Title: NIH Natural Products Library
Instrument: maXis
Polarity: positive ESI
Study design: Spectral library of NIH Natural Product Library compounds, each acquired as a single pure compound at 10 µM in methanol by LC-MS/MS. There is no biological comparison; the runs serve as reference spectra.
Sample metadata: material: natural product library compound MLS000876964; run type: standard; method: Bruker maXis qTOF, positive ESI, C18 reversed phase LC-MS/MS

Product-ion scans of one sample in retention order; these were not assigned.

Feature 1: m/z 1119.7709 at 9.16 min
TOP (above 70% of base peak): 537.3940
MID (10-30%): 538.4003, 539.3940
LOW (below 10%): 96.0568, 121.0372, 216.2575, 272.2377, 304.8909, 333.9676, 336.8788, 337.8000, 352.7510, 411.1346, 411.4737, 429.6601, 430.9104, 445.4211, 465.2059, 486.8907, 526.8611, 529.0836, 531.4255, 532.4813, 538.2745, 539.8873, 540.3982, 541.4422, 604.5527

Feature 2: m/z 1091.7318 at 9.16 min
TOP (above 70% of base peak): 577.3345
HIGH (30-70%): 578.3390, 579.3365
MID (10-30%): 240.9614, 409.1480, 580.3335
LOW (below 10%): 168.9394, 197.9398, 220.7558, 225.0525, 226.9499, 238.0835, 242.9572, 242.9799, 262.9171, 362.3020, 411.1500, 438.8591, 439.1552, 442.8583, 509.1234, 524.8392, 561.1524, 567.6443, 574.8939, 579.1763, 581.3359, 1090.0334

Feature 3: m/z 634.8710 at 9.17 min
TOP (above 70% of base peak): 158.9660, 226.9537
HIGH (30-70%): 101.1273, 139.1060, 229.7735, 267.0576, 283.2650, 309.8737, 310.3137, 353.3532, 398.1277, 523.3220, 537.4160, 559.4188, 565.1339, 567.3788, 569.3526, 600.2687, 632.4074, 632.8980, 634.8723
MID (10-30%): 139.1506, 144.1413, 160.8403, 208.2146, 273.1612, 284.2584, 339.9799

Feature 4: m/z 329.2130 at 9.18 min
TOP (above 70% of base peak): 162.9376
HIGH (30-70%): 116.9272, 118.9280, 134.9429, 180.9436, 182.9393, 188.9289
MID (10-30%): 101.9053, 102.9164, 147.0132, 148.9306, 151.9219, 154.9978, 158.9626, 158.9802, 164.9311, 164.9782, 166.9261, 173.0427, 183.0995, 192.9369, 196.9244, 219.0019, 224.0021, 224.9865, 234.9459, 240.2796, 252.9698

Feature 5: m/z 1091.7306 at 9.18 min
TOP (above 70% of base peak): 577.3325, 579.3304
HIGH (30-70%): 240.9574, 409.1450, 578.3365
MID (10-30%): 242.9602, 410.1467, 411.1452, 580.3333
LOW (below 10%): 125.9581, 153.9070, 158.9599, 168.9411, 232.8912, 238.9029, 241.9653, 262.8938, 270.0318, 285.7634, 366.9037, 409.7713, 412.1485, 413.6684, 428.1923, 428.3035, 450.9867, 462.0428, 581.3226

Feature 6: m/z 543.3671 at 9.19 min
TOP (above 70% of base peak): 218.9707, 540.3986
HIGH (30-70%): 116.9276, 134.9404, 142.9989, 148.9373, 161.0345, 161.9476, 162.9330, 178.9250, 180.9416, 186.9383, 190.9488, 190.9768, 194.9937, 204.9645, 218.9951, 221.0217, 222.9700, 225.9877, 237.0004, 263.0137, 289.0565, 329.1104, 351.1899, 527.9392, 539.4080, 541.4094

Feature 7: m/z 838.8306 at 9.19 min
TOP (above 70% of base peak): 226.9516
HIGH (30-70%): 158.9633
MID (10-30%): 104.0218, 129.9813, 165.0165, 171.8013, 227.9637, 238.9132, 247.9460, 259.9081, 298.9149, 303.8315, 323.1079, 325.1000, 325.2939, 329.2580, 348.8626, 351.1153, 362.9345, 362.9686, 430.9191, 442.8913, 520.6160, 634.4554, 707.4692, 765.2678, 771.4467, 836.5688

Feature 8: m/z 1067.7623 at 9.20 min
TOP (above 70% of base peak): 553.3704
HIGH (30-70%): 554.3746
MID (10-30%): 555.3699
LOW (below 10%): 216.9154, 284.2957, 299.2117, 306.9084, 313.1817, 314.1815, 347.1445, 361.2917, 443.8815, 493.8948, 500.5918, 537.3936, 537.4692, 539.3993, 539.4396, 551.4053, 551.8538, 552.4161, 553.2676, 554.1201, 556.3740, 558.3657, 705.3340, 709.0283, 786.5802

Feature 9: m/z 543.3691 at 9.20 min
TOP (above 70% of base peak): 329.1091
HIGH (30-70%): 162.9345, 180.9450, 245.0210
MID (10-30%): 134.9384, 144.9288, 145.0150, 162.9703, 164.9301, 179.9492, 192.9566, 208.9767, 211.0910, 216.9768, 220.9886, 222.9808, 235.9513, 236.9551, 270.9425, 331.1189, 333.1046, 342.2559, 403.1517, 430.2220, 458.3764, 509.1511, 540.3923, 541.4485

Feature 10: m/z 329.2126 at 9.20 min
TOP (above 70% of base peak): 180.9479
HIGH (30-70%): 104.9110, 116.9302, 134.9419, 136.9550, 146.9407, 162.9357, 164.9326, 194.9259, 204.9744, 222.9706
MID (10-30%): 100.9694, 106.0455, 120.9273, 136.8525, 136.9370, 144.9324, 148.9416, 177.0244, 182.9392, 182.9842, 190.9518, 196.9249, 204.9645, 208.9709, 210.9742, 232.9678, 240.2662

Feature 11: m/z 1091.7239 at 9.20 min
TOP (above 70% of base peak): 577.3342
HIGH (30-70%): 409.1487, 578.3424, 579.3339
MID (10-30%): 240.9614, 242.9575, 411.1479, 580.3397
LOW (below 10%): 174.1996, 186.9469, 194.9247, 226.9527, 226.9566, 231.0579, 241.9666, 242.9173, 243.9607, 306.8917, 308.8870, 331.1468, 408.9308, 410.1469, 412.1461, 417.7151, 442.8737, 576.1791, 577.2041, 581.3613

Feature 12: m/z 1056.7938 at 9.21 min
TOP (above 70% of base peak): 537.3975, 538.3999
HIGH (30-70%): 539.3985
MID (10-30%): 540.3976
LOW (below 10%): 541.3977

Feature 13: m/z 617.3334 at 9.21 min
TOP (above 70% of base peak): 240.9604, 242.9614
HIGH (30-70%): 409.1469, 411.1518, 577.3365
MID (10-30%): 146.9440, 162.9361, 168.9399, 172.9401, 182.9384, 186.9494, 200.1640, 204.9838, 216.9852, 218.9762, 219.0013, 220.9778, 222.9466, 222.9837, 231.0014, 232.0088, 277.0603, 329.1144, 331.1014, 397.7670, 403.1408, 578.3431, 579.3310

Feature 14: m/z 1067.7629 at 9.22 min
TOP (above 70% of base peak): 553.3703
HIGH (30-70%): 554.3737
MID (10-30%): 313.1791, 555.3754
LOW (below 10%): 183.9440, 194.9804, 249.2962, 263.2018, 264.0517, 297.3008, 314.1775, 346.3850, 390.9062, 401.1564, 460.2791, 463.9157, 467.8077, 495.0192, 529.7397, 537.3990, 538.3874, 543.9750, 549.7228, 551.4073, 552.4227, 553.9962, 556.3684, 557.3663

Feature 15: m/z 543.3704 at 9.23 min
TOP (above 70% of base peak): 162.9367
HIGH (30-70%): 134.9391, 160.9593, 178.9336, 180.9501, 219.0027, 220.9947, 232.9873, 234.9553, 249.0177, 329.1151, 333.1172, 403.1494
MID (10-30%): 97.9269, 120.9302, 136.9388, 160.0365, 164.9305, 195.9247, 197.9318, 216.9793, 233.0152, 236.9568, 238.9755, 252.9740, 331.1041, 540.4033, 543.3670

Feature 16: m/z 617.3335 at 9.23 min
TOP (above 70% of base peak): 240.9589
HIGH (30-70%): 162.9365, 216.9823, 223.0005, 242.9563, 329.1097, 409.1468, 577.3314
MID (10-30%): 102.0765, 116.9387, 140.9528, 152.9978, 168.9420, 180.9493, 182.9412, 195.9354, 202.9695, 218.9645, 222.9470, 224.9604, 273.0467, 403.1497, 410.1561, 411.1489, 571.6690, 578.3288, 579.3321, 580.3294

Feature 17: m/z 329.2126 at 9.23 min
TOP (above 70% of base peak): 162.9377, 180.9480
HIGH (30-70%): 116.9305, 130.9434, 134.9425, 136.9367, 138.9360, 144.9338, 148.9243, 154.9686, 164.9337, 182.9455, 184.9379, 186.9852, 208.9765, 218.9801, 220.9932
MID (10-30%): 128.9808, 146.9375, 158.9794, 181.0564, 190.9467, 192.9626, 194.9622, 210.9784, 216.9909, 238.9478, 252.9699

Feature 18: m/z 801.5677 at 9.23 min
TOP (above 70% of base peak): 543.3776, 544.3728, 749.3641
HIGH (30-70%): 233.0226, 329.1008, 459.2719, 509.1626, 543.8780, 679.3499, 750.3546, 750.3984
MID (10-30%): 112.9952, 217.1046, 219.0032, 245.0152, 248.0346, 254.9625, 328.9919, 375.6740, 376.1902, 409.1524, 460.2757, 460.7646, 544.4671, 545.9356, 677.3387, 678.3533, 680.3425

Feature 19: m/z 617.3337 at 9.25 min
TOP (above 70% of base peak): 240.9612, 577.3399
HIGH (30-70%): 162.9412, 180.9443, 218.9806, 220.9800, 238.9692, 242.9543, 261.0335, 329.1183, 331.1080, 409.1501
MID (10-30%): 136.9284, 168.9521, 204.9691, 213.9955, 219.0008, 236.9521, 241.0668, 241.9630, 243.9577, 247.0087, 298.1318, 311.3089, 330.1191, 364.9669, 411.1561, 579.3294

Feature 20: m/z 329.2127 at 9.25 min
TOP (above 70% of base peak): 162.9375
HIGH (30-70%): 134.9402, 164.9497, 166.9497, 180.9464, 182.9427, 245.0145
MID (10-30%): 109.8586, 117.9308, 120.9280, 121.0440, 124.9175, 130.9798, 146.9404, 147.0088, 148.9578, 164.9343, 166.9247, 167.0147, 171.0123, 171.0340, 172.9626, 183.0550, 185.0442, 192.0759, 208.9796, 220.9837, 303.0682

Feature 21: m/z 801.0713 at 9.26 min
TOP (above 70% of base peak): 544.3835
HIGH (30-70%): 207.1079, 218.9943, 275.0479, 293.0981, 460.2799, 462.2958, 509.1460, 537.3873, 543.3750, 543.8527, 544.8679, 545.3704, 545.8936, 747.3558, 749.3676, 751.3619
MID (10-30%): 121.0353, 132.0265, 164.9357, 206.9791, 356.8191, 375.1895, 377.1775, 410.1755, 450.2866, 677.3231, 736.3732

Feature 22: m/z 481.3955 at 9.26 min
TOP (above 70% of base peak): 140.1453
HIGH (30-70%): 197.9737, 220.9898, 253.0275, 254.9243, 276.0806, 342.2523, 437.1854, 464.3743, 481.3987
MID (10-30%): 145.0271, 434.1528

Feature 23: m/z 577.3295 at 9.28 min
TOP (above 70% of base peak): 168.9410, 222.9523, 240.9589
HIGH (30-70%): 223.9527, 224.9464, 225.7553, 242.9586, 475.7318, 503.7948
MID (10-30%): 142.9423, 186.9444, 187.9445, 196.9363, 213.1290, 213.1842, 303.0942, 312.8527, 319.7016, 329.8735, 331.8393, 337.1282, 403.8559, 409.1548, 411.1519, 412.1412, 552.6482, 557.3275, 577.3234

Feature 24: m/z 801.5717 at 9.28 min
TOP (above 70% of base peak): 543.3821
HIGH (30-70%): 184.9497, 202.9701, 205.0111, 213.1871, 220.9960, 234.9651, 235.0292, 259.0179, 303.0794, 351.7584, 375.6889, 405.1528, 511.1448, 537.3900, 539.3943, 542.3842, 543.7061, 543.8556, 543.8964, 544.8781, 751.3785
MID (10-30%): 139.9574, 215.1707, 347.0893, 459.2890, 510.7787, 668.6295

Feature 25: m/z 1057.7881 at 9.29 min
TOP (above 70% of base peak): 537.3952, 538.4011
HIGH (30-70%): 539.4014, 540.3992
MID (10-30%): 541.4035
LOW (below 10%): 132.9094, 158.9658, 254.8830, 270.0721, 348.0095, 364.2680, 410.8574, 412.3433, 432.3967, 475.9184, 538.7949, 539.0794, 539.1179, 539.5336, 542.4209, 543.3694, 543.9985, 544.3688, 544.8723

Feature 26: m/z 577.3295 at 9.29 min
TOP (above 70% of base peak): 240.9582
HIGH (30-70%): 98.8628, 110.9168, 152.9241, 168.9380, 190.1008, 196.9476, 222.9688, 242.9589, 264.8643, 269.8728, 309.7311, 367.1723, 377.8703, 385.1670, 410.1519, 559.3265
MID (10-30%): 216.1002, 224.9457, 241.9663, 282.2763, 312.8775, 324.9364, 371.1416, 409.1771, 411.0916, 413.1522, 575.3588

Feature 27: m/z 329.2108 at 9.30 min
TOP (above 70% of base peak): 116.9310, 134.9421, 162.9354, 182.9440
HIGH (30-70%): 116.8829, 118.9280, 118.9729, 136.9394, 142.9781, 150.9370, 160.9393, 163.0062, 166.9507, 169.0298, 180.9494, 181.0484, 181.9468, 182.9657, 190.9717, 191.9990, 194.9344, 195.9406, 202.9680, 206.9880, 208.9783, 220.9883, 224.9832, 231.0011

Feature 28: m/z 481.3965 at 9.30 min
TOP (above 70% of base peak): 140.1460, 312.0754, 321.8120, 344.2772
HIGH (30-70%): 329.1042, 381.0494, 478.4708

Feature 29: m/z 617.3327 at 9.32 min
TOP (above 70% of base peak): 240.9601, 577.3212
HIGH (30-70%): 214.9485, 220.9973, 241.9690, 411.1331, 411.1674
MID (10-30%): 125.1332, 159.9365, 163.9296, 164.9274, 165.0286, 178.9414, 204.9623, 207.7929, 218.9650, 222.9467, 222.9705, 224.9423, 232.0027, 242.9643, 249.1263, 250.9605, 275.0265, 297.1530, 302.0897, 332.1293, 409.1360

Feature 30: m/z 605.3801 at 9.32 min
TOP (above 70% of base peak): 537.3973
HIGH (30-70%): 538.3912
MID (10-30%): 107.0212, 128.9512, 148.9261, 151.1323, 164.9351, 173.9239, 223.8183, 238.8799, 250.9516, 251.9774, 254.9781, 270.9195, 300.9009, 320.8123, 370.2096, 386.7262, 465.3610, 513.8502, 517.8190, 530.7473, 537.4466, 539.4070, 539.4394, 541.5632, 559.3629
LOW (below 10%): 541.1650

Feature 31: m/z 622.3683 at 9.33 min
TOP (above 70% of base peak): 332.1268, 391.1537, 409.1417, 507.7955, 577.3395, 578.3461
HIGH (30-70%): 118.8750, 147.9053, 187.0475, 189.9769, 201.0011, 218.9794, 220.9956, 227.1146, 232.9950, 236.9458, 240.9568, 242.9583, 254.9686, 277.0337, 311.9024, 329.1035, 426.9257, 537.3987, 578.4983, 581.3104, 605.2828, 619.4257

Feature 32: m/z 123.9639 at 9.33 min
TOP (above 70% of base peak): 106.0660
HIGH (30-70%): 104.0728, 107.0723, 122.0995
LOW (below 10%): 106.1315

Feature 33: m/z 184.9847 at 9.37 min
TOP (above 70% of base peak): 116.9739
HIGH (30-70%): 98.9589
MID (10-30%): 100.9555, 100.9735, 101.9488, 112.9296, 114.8966, 114.9585, 115.9615, 116.9516, 117.9633, 118.9709, 125.9674, 126.9626, 128.9658, 130.9456, 132.9300, 132.9690, 145.9345, 148.9637, 150.9441, 167.0893, 169.0736, 171.1063
LOW (below 10%): 99.9760, 120.9433, 158.0836

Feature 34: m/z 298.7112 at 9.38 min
TOP (above 70% of base peak): 234.9964
HIGH (30-70%): 95.0182, 96.0589, 98.9555, 110.9796, 111.9777, 126.9365, 126.9532, 128.9423, 144.9640, 162.9729, 180.9867, 182.9950, 201.0068, 216.9858, 232.8889, 235.9982
MID (10-30%): 105.0905, 146.9919, 158.9305, 162.9069, 198.9750, 200.8771, 219.0238, 221.0135, 236.9920, 244.1598, 269.1209

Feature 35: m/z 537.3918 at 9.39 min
TOP (above 70% of base peak): 537.3964
LOW (below 10%): 116.9709, 122.0599, 131.1232, 140.0232, 198.9705, 214.9211, 234.9944, 235.9971, 238.8860, 252.9609, 253.0084, 256.9651, 296.9301, 320.3456, 339.1112, 364.8109, 369.2064, 371.2367, 411.7084, 416.4509, 424.2200, 428.7535, 450.0837, 451.9857, 463.9925, 472.7967, 518.1588

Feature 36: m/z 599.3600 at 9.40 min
TOP (above 70% of base peak): 385.1688, 403.1787
HIGH (30-70%): 126.9544, 162.9754, 180.9839, 194.0032, 198.9802, 214.9202, 216.9817, 218.9529, 235.0197, 243.1655, 292.8765, 311.1226, 368.7024, 385.2248, 387.1804, 404.2033, 461.7915, 474.8112, 484.1067, 519.4235, 542.7682, 547.2473
MID (10-30%): 248.8908, 299.8144, 382.7210, 546.2188

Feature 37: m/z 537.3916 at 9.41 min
TOP (above 70% of base peak): 537.3932
MID (10-30%): 163.9856, 199.9753, 214.9196, 221.0340, 232.8917, 331.8351, 368.8361, 381.2933, 384.4321, 386.1639, 386.1979, 399.7141, 403.1773, 512.7318, 534.7346
LOW (below 10%): 164.8840, 203.8923, 234.9983, 250.8129, 282.1787, 315.8445, 351.0041, 396.7274, 396.9297, 437.8969, 525.9666, 530.7197

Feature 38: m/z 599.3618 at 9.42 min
TOP (above 70% of base peak): 110.9773, 216.9828, 234.9948, 385.1845, 599.3596
HIGH (30-70%): 144.9613, 162.9779, 176.9395, 184.1247, 219.1679, 385.1495, 403.1807, 406.7360, 447.6505, 460.5049, 475.3316, 484.6978
MID (10-30%): 199.0026, 214.9251, 235.9939, 253.0051, 386.1803, 387.1529, 387.1881, 487.4315, 488.2404, 534.0951, 596.3843

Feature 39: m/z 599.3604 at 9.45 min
TOP (above 70% of base peak): 216.9863
HIGH (30-70%): 144.9591, 151.1127, 177.9390, 198.9722, 202.8960, 214.9206, 234.9905, 245.8855, 253.0146, 271.0143, 296.0012, 297.1940, 312.7781, 313.1513, 331.1610, 361.2801, 386.1783, 420.3099, 430.3207, 434.8286, 445.0014, 460.7610, 519.4504, 533.2305, 539.2311, 597.3009, 599.3632

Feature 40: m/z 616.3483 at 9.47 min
TOP (above 70% of base peak): 409.1435
HIGH (30-70%): 148.9749, 170.9343, 188.9526, 201.9590, 220.9397, 224.9515, 233.0773, 235.0016, 240.9577, 242.9577, 297.9739, 329.1231, 386.1711, 387.8234, 404.1997, 426.2151, 426.8069, 429.9747, 477.2825, 522.7543, 523.8151, 526.2960, 527.2644, 533.7693, 577.3234, 610.7456
MID (10-30%): 403.1760

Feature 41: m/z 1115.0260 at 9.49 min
TOP (above 70% of base peak): 194.0343
HIGH (30-70%): 196.0349
MID (10-30%): 149.0088, 178.0268, 193.9229, 195.0475, 197.0357, 202.0042, 202.0240, 204.0119, 872.1368, 902.6093
LOW (below 10%): 189.9908, 192.0152, 193.0121, 194.2501, 196.1716, 781.5759, 788.4068, 886.9401, 916.0407, 922.0018, 923.0597, 983.8118, 1001.8915, 1068.5765

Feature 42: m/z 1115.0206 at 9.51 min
TOP (above 70% of base peak): 194.0344
HIGH (30-70%): 196.0335
MID (10-30%): 153.9938, 176.0307, 192.0141, 195.0362, 195.8093
LOW (below 10%): 114.1022, 149.0136, 190.0044, 193.9394, 194.1917, 197.0393, 198.0800, 202.0126, 211.9970, 218.8999, 262.9433, 555.1346, 569.8284, 731.6763, 825.5491, 866.5439, 869.5227, 907.4765, 910.0504

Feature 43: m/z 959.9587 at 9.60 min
TOP (above 70% of base peak): 728.3262
HIGH (30-70%): 111.0736, 197.0170, 203.1797, 209.2558, 224.8945, 309.1458, 343.0368, 588.2905, 628.6849, 664.9025, 683.1575, 711.0540, 715.2421, 739.3787, 752.6588, 775.5280, 807.0235, 807.5777, 866.5497
MID (10-30%): 530.6832, 594.3207, 808.4829
LOW (below 10%): 233.8145, 756.0370

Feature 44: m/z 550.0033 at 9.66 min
TOP (above 70% of base peak): 115.9616
HIGH (30-70%): 101.9980, 113.9683, 116.9645, 146.9747, 154.9066, 166.9349, 223.8601, 227.1267, 235.0076, 257.8945, 319.9539, 321.9277, 330.8463, 341.9430, 388.8036, 389.2550, 403.7594, 453.9364, 465.9367, 466.7576, 468.7377, 472.1869, 474.2477, 493.2890, 527.8720
MID (10-30%): 191.0241, 472.7925

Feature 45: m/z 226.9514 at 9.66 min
TOP (above 70% of base peak): 135.9461
HIGH (30-70%): 97.9702, 101.9508, 113.9662, 116.9774, 118.9640, 121.1338, 128.9490, 139.9596, 156.9744, 198.9665
MID (10-30%): 100.9295, 104.9538, 112.9673, 114.9584, 117.9386, 118.9448, 141.9801, 145.9321, 163.9398, 174.9781, 201.9504, 203.9351, 208.9393
LOW (below 10%): 178.1118

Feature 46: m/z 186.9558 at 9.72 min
TOP (above 70% of base peak): 97.9722
HIGH (30-70%): 100.9313, 115.9829, 116.9688, 118.9445, 128.9604, 159.0836, 176.9926
MID (10-30%): 126.9454, 131.9725

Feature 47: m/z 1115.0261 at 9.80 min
TOP (above 70% of base peak): 194.0363
HIGH (30-70%): 196.0334
MID (10-30%): 110.9691, 138.9396, 176.0196, 177.0059, 195.0189, 197.0480, 755.0363, 941.6188, 943.9941
LOW (below 10%): 196.0908, 196.2023, 347.1854, 388.1878, 836.5367, 868.5786, 876.9925, 902.6152, 910.5192, 922.5095, 945.0175, 968.5460, 983.9117, 1042.9618

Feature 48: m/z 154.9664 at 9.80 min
TOP (above 70% of base peak): 113.9628
HIGH (30-70%): 116.9322, 134.9477
MID (10-30%): 115.8072

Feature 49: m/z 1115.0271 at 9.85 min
TOP (above 70% of base peak): 194.0353
HIGH (30-70%): 143.1590, 195.0434, 196.0329
MID (10-30%): 99.1341, 107.9685, 133.8196, 160.9670, 164.0471, 192.0182, 196.9615, 197.0359, 197.0732, 198.0888, 206.0269, 221.9913, 465.6538, 645.1556, 725.5745, 752.3544, 771.6599, 775.5847, 805.1149, 886.0640, 898.5786, 922.0269, 1036.4237, 1078.3849

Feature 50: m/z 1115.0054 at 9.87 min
TOP (above 70% of base peak): 194.0367
MID (10-30%): 192.0098, 193.8980, 195.0388, 196.0320, 196.0797, 197.0368, 204.0233, 207.0278, 386.9889, 619.1456, 807.6124, 836.5784, 850.6242, 921.5005, 922.0202, 1071.9430
LOW (below 10%): 550.7686, 666.1200, 897.9516, 900.9122, 909.6190, 927.4430, 951.5818, 960.7084

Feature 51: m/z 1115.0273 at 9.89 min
TOP (above 70% of base peak): 194.0352
HIGH (30-70%): 196.0405
MID (10-30%): 117.9741, 132.9942, 181.9734, 195.0387, 197.0396, 198.1138, 714.4818, 764.6537, 817.1252, 829.5404, 909.9431, 940.1966, 1038.9296, 1099.3997
LOW (below 10%): 150.9881, 164.9736, 195.0582, 892.7288, 947.1542, 947.5891
